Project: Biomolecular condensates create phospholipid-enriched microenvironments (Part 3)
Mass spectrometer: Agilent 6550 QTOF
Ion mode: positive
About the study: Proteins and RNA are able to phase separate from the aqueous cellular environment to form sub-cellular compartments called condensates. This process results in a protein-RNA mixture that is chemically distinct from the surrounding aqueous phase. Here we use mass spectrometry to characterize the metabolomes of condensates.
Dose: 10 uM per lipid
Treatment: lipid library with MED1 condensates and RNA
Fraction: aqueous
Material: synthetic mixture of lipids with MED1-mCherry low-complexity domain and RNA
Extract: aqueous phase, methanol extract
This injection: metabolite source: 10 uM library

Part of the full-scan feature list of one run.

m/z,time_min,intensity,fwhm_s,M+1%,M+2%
1047.034,9.20,1.3e4,9,50,66
1045.038,9.20,9.9e3,9,55,-
794.995,9.20,7.8e3,12,-,-
296.209,9.20,7.6e3,18,-,-
523.023,9.20,6.8e3,6,71,-
264.160,9.20,5.2e3,16,-,-
659.195,9.20,4.8e3,12,-,-
482.408,9.20,3.9e3,4,-,-
559.520,9.21,3.0e4,14,43,-
411.286,9.21,2.1e4,97,-,-
573.535,9.21,1.8e4,14,38,-
341.279,9.21,1.6e4,92,-,-
438.503,9.21,1.4e4,12,32,-
561.533,9.21,1.0e4,14,44,-
324.138,9.21,6.7e3,40,-,-
796.991,9.21,6.7e3,10,-,-
276.267,9.21,6.3e3,34,-,-
330.255,9.21,5.0e3,9,-,-
288.213,9.21,4.9e3,7,-,-
154.123,9.21,4.9e3,9,-,-
214.144,9.21,4.8e3,8,-,-
247.205,9.21,4.5e3,7,-,-
275.126,9.21,4.5e3,9,-,-
227.129,9.21,4.4e3,6,-,-
152.107,9.21,4.4e3,18,-,-
324.274,9.21,3.8e3,6,-,-
547.519,9.23,3.9e4,13,36,-
371.000,9.23,1.9e4,15,-,-
721.006,9.23,1.1e4,13,-,-
343.294,9.23,9.1e3,15,-,-
249.072,9.23,7.6e3,14,-,-
429.332,9.23,7.3e3,46,-,-
372.996,9.23,7.2e3,14,-,-
399.355,9.23,7.2e3,11,-,-
150.076,9.23,6.5e3,27,-,-
457.363,9.23,5.9e3,25,-,-
262.251,9.23,5.5e3,33,-,-
300.244,9.23,5.4e3,11,-,-
385.131,9.23,4.9e3,18,-,-
471.379,9.23,4.8e3,8,-,-
